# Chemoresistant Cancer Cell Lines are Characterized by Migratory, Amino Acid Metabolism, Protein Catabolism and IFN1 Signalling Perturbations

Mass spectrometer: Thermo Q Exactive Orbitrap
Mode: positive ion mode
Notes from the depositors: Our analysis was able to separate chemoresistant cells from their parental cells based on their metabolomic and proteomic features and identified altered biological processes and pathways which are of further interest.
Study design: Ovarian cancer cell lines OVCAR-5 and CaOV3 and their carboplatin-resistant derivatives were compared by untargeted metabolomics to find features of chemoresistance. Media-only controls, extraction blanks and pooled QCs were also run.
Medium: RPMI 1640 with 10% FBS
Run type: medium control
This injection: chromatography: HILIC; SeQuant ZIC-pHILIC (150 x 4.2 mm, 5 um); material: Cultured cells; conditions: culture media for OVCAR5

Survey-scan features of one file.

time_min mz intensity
0.67 146.9995 1.9e6
0.67 233.9534 7.4e5
0.67 326.8232 5.8e5
0.69 144.1028 1.1e6
0.69 144.9557 1.0e6
0.73 145.0050 2.1e6
0.73 215.0354 5.6e5
0.73 227.1875 5.2e5
0.75 374.2364 5.3e5
0.76 233.9240 8.4e5
0.76 329.8448 7.4e5
0.76 106.0864 5.3e5
0.78 144.9604 2.7e6
0.85 351.7515 8.4e5
0.85 145.8704 7.9e5
0.85 146.0821 4.8e5
0.87 145.0305 1.3e6
0.88 130.1589 5.4e5
0.90 146.9352 6.4e5
0.91 149.0230 6.7e5
0.91 168.0686 6.2e5
0.91 123.0552 6.1e5
0.91 244.7902 4.8e5
0.93 233.9392 9.0e5
0.93 145.0477 5.5e5
0.93 129.9576 5.2e5
0.94 144.9664 1.9e6
0.94 144.9180 7.9e5
0.94 106.0863 5.8e5
0.94 331.8131 5.8e5
0.94 233.9529 5.3e5
0.94 226.9126 4.9e5
0.97 145.8679 5.7e5
0.99 146.9961 1.3e6
0.99 235.9377 8.4e5
1.00 233.9337 6.7e5
1.02 147.0029 1.7e6
1.02 146.9610 1.7e6
1.02 145.0449 7.6e5
1.02 419.0560 7.0e5
1.02 291.0953 4.7e5
1.03 144.9204 5.6e5
1.03 331.7245 5.3e5
1.05 227.1874 6.2e5
1.05 168.9460 4.6e5
1.08 130.1590 5.2e5
1.08 232.1909 4.6e5
1.09 144.9665 1.9e6
1.09 144.1024 1.3e6
1.09 145.8701 1.3e6
1.09 597.6383 4.7e5
1.13 331.2538 6.7e5
1.16 422.7438 7.5e5
1.17 133.9596 5.0e5
1.19 171.1489 5.1e5
1.20 144.9604 1.8e6
1.20 215.0355 7.1e5
1.20 235.9320 5.7e5
1.22 233.9241 8.5e5
1.23 233.9391 9.2e5
1.26 146.9961 1.3e6
1.26 168.0686 6.9e5
1.26 239.1388 6.6e5
1.28 209.1648 5.6e5
1.29 145.0013 3.2e6
1.29 147.0000 1.5e6
1.29 376.7480 5.1e5
1.31 147.0289 7.2e5
1.31 249.1848 5.3e5
1.35 144.9661 2.8e6
1.35 146.9631 1.1e6
1.37 145.0289 1.7e6
1.37 144.9275 5.6e5
1.40 724.5672 4.9e5
1.41 232.1906 6.1e5
1.43 324.8060 5.7e5
1.46 421.0549 6.9e5
1.46 515.2653 5.4e5
1.47 235.9220 1.1e6
1.47 233.9240 7.6e5
1.47 224.1280 4.8e5
1.47 193.8917 4.7e5
1.49 461.6846 6.2e5
1.52 146.9350 7.4e5
1.54 114.0914 6.0e5
1.55 145.0073 1.6e6
1.58 144.9620 3.1e6
1.58 146.9961 1.5e6
1.58 463.6819 6.2e5
1.58 147.0289 5.7e5
1.58 100.1120 5.3e5
1.61 235.9533 4.7e5
1.63 340.7823 6.1e5
1.63 376.7480 5.9e5
1.64 151.0966 6.1e5
1.66 147.0026 1.6e6
1.66 224.1279 5.5e5
1.67 250.0510 5.2e5
1.69 422.7439 5.9e5
1.69 287.8150 5.4e5
1.69 194.1177 5.3e5
1.69 331.7240 5.1e5
1.70 146.9585 1.2e6
1.73 453.3178 5.9e5
1.75 226.9126 6.9e5
1.75 233.8678 4.8e5
1.76 146.9568 6.9e5
1.78 144.9561 9.8e5
1.78 233.9392 9.5e5
1.81 498.4015 6.3e5
1.81 145.8686 5.9e5
1.81 461.6834 5.4e5
1.85 501.7155 6.0e5
1.87 331.2539 6.7e5
1.87 209.1649 5.7e5
1.90 340.2811 6.4e5
1.90 168.0686 6.1e5
1.91 229.1812 6.9e5
1.95 351.7514 8.2e5
1.95 212.0846 5.8e5
1.95 340.7823 5.3e5
1.95 422.7445 5.3e5
1.96 421.0548 7.2e5
1.96 376.7474 5.8e5
1.98 326.8232 6.4e5
1.98 331.1264 5.2e5
1.99 145.0100 5.7e5
1.99 476.3300 5.3e5
1.99 329.8450 5.2e5
1.99 233.9538 4.7e5
2.01 144.1029 5.0e5
2.02 144.9570 1.1e6
2.02 146.9636 9.9e5
2.08 146.9896 3.2e6
2.08 209.1648 5.1e5
2.10 171.1489 6.1e5
2.11 212.1056 6.0e5
2.11 193.0946 5.9e5
2.13 351.2505 1.4e6
2.13 724.5683 5.1e5
2.13 597.6391 4.9e5
2.16 146.9574 1.2e6
2.16 192.1385 8.3e5
2.17 145.0074 1.3e6
2.17 684.5716 6.4e5
2.17 501.7155 6.4e5
2.17 461.6848 5.5e5
2.19 424.7416 5.2e5
2.20 239.1388 7.2e5
2.20 335.8096 4.7e5
2.22 141.1135 1.4e6
2.22 123.0551 5.8e5
2.22 233.8758 5.2e5
2.22 235.8737 4.8e5
2.23 144.9626 3.2e6
2.23 146.9608 1.2e6
2.26 419.0562 6.2e5
2.26 194.1175 4.8e5
2.28 146.9564 1.2e6
2.28 150.1123 9.9e5
2.28 463.6815 6.5e5
2.28 331.7240 5.1e5
2.28 422.7445 4.9e5
2.28 145.0148 4.6e5
2.30 168.0687 7.0e5
2.30 104.0706 6.5e5
2.30 224.1280 4.9e5
2.34 147.0007 1.5e6
2.34 130.1590 5.5e5
2.36 331.2538 6.3e5
2.37 146.9612 1.2e6
2.37 324.8058 7.8e5
2.37 233.8760 5.4e5
2.37 331.7557 4.8e5
2.39 144.9378 1.5e6
2.40 147.0034 1.5e6
2.40 256.0589 7.6e5
2.40 249.1848 5.4e5
2.40 168.9460 5.3e5
2.43 224.1280 5.3e5
2.46 146.9959 1.1e6
2.46 233.9390 9.5e5
2.46 232.1907 4.8e5
2.48 226.9125 7.4e5
2.49 144.9588 2.2e6
2.49 146.9563 9.8e5
2.49 233.9551 7.8e5
2.49 235.9523 5.2e5
2.51 235.9378 8.5e5
2.58 106.9571 4.7e5
2.61 233.9240 9.6e5
2.61 680.5712 5.9e5
2.63 287.8147 5.2e5
2.64 331.2541 5.5e5
2.64 250.0508 4.7e5
2.66 329.8450 5.7e5
2.66 194.1174 5.3e5
2.66 100.1118 4.7e5
2.67 144.9660 2.5e6
2.67 276.7279 1.2e6
2.67 333.8112 7.8e5
2.67 233.8831 5.0e5
2.67 209.1648 5.0e5
2.67 724.5701 4.6e5
2.69 599.4015 7.1e5
2.69 331.1267 5.4e5
2.70 146.9323 7.1e5
2.70 193.0946 5.4e5
2.75 498.4017 6.2e5
2.75 376.7476 5.1e5
2.75 684.5725 4.7e5
2.77 351.7517 6.1e5
2.77 235.9320 5.3e5
2.78 145.0265 1.7e6
2.78 239.1387 6.1e5
2.80 235.9373 8.6e5
2.81 147.0024 1.9e6
2.81 146.9610 1.8e6
2.81 147.0290 7.2e5
2.81 151.0966 6.3e5
2.81 224.1280 5.4e5
2.83 144.9352 1.5e6
2.83 106.0864 5.6e5
2.83 162.9845 5.4e5
2.86 215.0353 8.4e5
2.86 326.8232 6.3e5
2.90 144.9597 1.9e6
2.90 145.0076 1.4e6
2.90 146.9349 6.7e5
2.90 421.0546 6.0e5
2.90 227.1875 5.4e5
2.90 501.7151 5.1e5
2.92 331.2537 6.5e5
2.93 144.9377 1.4e6
2.95 146.9962 1.6e6
2.95 233.9466 5.9e5
2.95 249.1848 5.6e5
2.98 145.0008 2.5e6
2.98 146.9569 7.8e5
2.98 130.1590 6.8e5
2.98 326.8289 6.7e5
2.98 212.1057 5.8e5
2.98 212.0847 5.4e5
2.99 463.6823 5.2e5
3.01 147.0041 9.7e5
3.04 588.4847 1.2e6
3.04 418.7769 9.3e5
3.05 583.3286 7.7e5
3.05 687.4670 5.1e5
3.07 475.2962 2.9e6
3.07 570.4737 2.1e6
3.07 566.3025 1.8e6
3.07 950.6335 1.5e6
3.07 518.3766 7.8e5
3.08 766.4021 2.8e6
3.08 1210.8145 2.8e6
3.08 103.8491 1.4e6
3.08 219.1753 6.1e5
3.10 144.9666 1.3e6
3.10 536.1658 9.0e5
3.10 656.4515 8.2e5
3.10 89.0611 6.2e5
3.11 730.4887 3.4e6
3.11 620.3121 2.8e6
3.11 504.3605 2.5e6
3.11 990.6660 2.4e6
3.11 548.3871 2.2e6
3.11 746.4830 2.2e6
3.11 624.4173 1.4e6
3.11 1048.7711 1.2e6
3.11 486.3460 1.1e6
3.11 436.3424 9.3e5
3.11 374.2370 9.2e5
3.11 1226.8048 8.2e5
3.11 628.1947 7.4e5
3.11 591.4971 6.2e5
3.13 487.3335 2.7e6
3.13 1211.8199 2.3e6
3.13 686.4602 1.3e6
3.13 534.3712 1.0e6
3.13 770.6660 8.4e5
3.13 684.5691 8.1e5
3.13 376.2828 6.4e5
3.14 1070.7571 2.9e6
3.14 1152.7904 2.8e6
3.14 603.4649 2.6e6
3.14 502.4472 2.2e6
3.14 636.5190 9.9e5
3.14 371.3071 7.0e5
3.14 103.9606 6.7e5
3.16 841.3367 2.5e6
3.16 457.2873 1.7e6
3.16 460.2944 1.7e6
3.16 608.4891 1.3e6
3.16 416.2675 1.1e6
3.16 661.5801 1.0e6
3.16 628.5502 8.7e5
3.16 754.5976 6.8e5
3.17 401.3254 2.5e6
3.17 369.3513 1.4e6
3.17 379.2381 1.2e6
3.17 333.2789 1.1e6
3.17 324.8258 1.1e6
3.17 747.4865 1.0e6
3.17 505.3631 9.6e5
3.17 682.5754 8.6e5
3.17 638.5715 8.0e5
3.17 367.3762 7.5e5
3.17 170.1183 7.3e5
3.19 551.5032 3.1e6
3.19 688.6087 2.5e6
3.19 352.2925 1.8e6
3.19 621.3144 1.2e6
3.19 322.8672 8.6e5
3.19 324.8655 8.2e5
3.20 404.3732 2.6e6
3.20 420.2595 2.3e6
3.20 419.3553 2.1e6
3.20 404.2363 1.9e6
3.20 532.3858 1.3e6
3.20 644.4930 1.2e6
3.20 523.4737 1.2e6
3.20 783.5704 1.1e6
3.22 366.3725 3.4e6
3.22 113.0962 3.2e6
3.22 660.5772 2.4e6
3.22 474.4151 2.3e6
3.22 422.3222 1.7e6
3.22 620.4356 1.5e6
3.22 930.2709 1.1e6
3.22 844.6007 8.4e5
3.23 1055.7314 2.6e6
3.23 647.4584 2.2e6
3.23 839.3378 2.1e6
3.23 504.3213 1.5e6
3.23 842.5862 1.5e6
3.23 1084.6273 1.4e6
3.23 612.5556 1.4e6
3.23 446.3841 1.4e6
3.23 556.4413 1.3e6
3.23 281.2475 1.3e6
3.23 304.2481 9.5e5
3.23 412.7830 8.3e5
3.25 85.3918 2.1e6
3.25 782.5669 2.1e6
3.25 552.5066 1.5e6
3.25 576.4107 1.2e6
3.25 91.0656 1.1e6
3.25 785.5866 1.1e6
3.26 812.6118 2.7e6
3.26 244.1906 2.7e6
3.26 468.3895 1.5e6
3.26 807.5709 1.3e6
3.26 146.9866 1.2e6
3.26 362.2688 1.1e6
3.28 420.3106 2.0e6
3.28 512.4158 1.6e6
3.28 85.5036 1.5e6
3.28 444.3325 1.1e6
3.28 488.3592 9.9e5
3.29 676.6778 3.0e6
3.29 433.3517 2.9e6
3.29 836.6117 2.1e6
3.29 393.3546 2.0e6
3.29 734.6473 1.7e6
3.29 209.1537 1.7e6
3.29 334.3108 1.4e6
3.29 733.5544 1.3e6
3.29 198.1854 8.7e5
3.31 808.5831 3.0e6
3.31 98.3206 3.0e6
3.31 740.6117 2.9e6
3.31 758.5669 2.6e6
3.31 432.3686 2.0e6
3.31 806.5677 2.0e6
3.31 327.2320 1.9e6
3.31 579.5346 1.6e6
3.31 393.3705 1.6e6
3.31 835.6017 1.5e6
3.31 345.1847 1.5e6
3.31 339.2085 1.5e6
3.31 516.2092 1.3e6
3.31 393.0810 1.2e6
3.31 239.2366 1.1e6
3.33 405.3191 2.9e6
3.33 697.6516 2.2e6
3.33 393.2165 2.1e6
3.33 689.5582 1.4e6
3.33 279.2316 1.2e6
3.33 746.5662 1.1e6
3.33 95.0857 7.7e5
3.34 380.2796 3.1e6
3.34 752.5128 2.7e6
3.34 303.2895 1.5e6
3.34 321.3156 1.2e6
3.34 368.3160 1.1e6
3.34 355.3421 1.1e6
3.36 267.2682 2.0e6
3.36 303.2319 1.3e6
3.36 837.6161 1.1e6
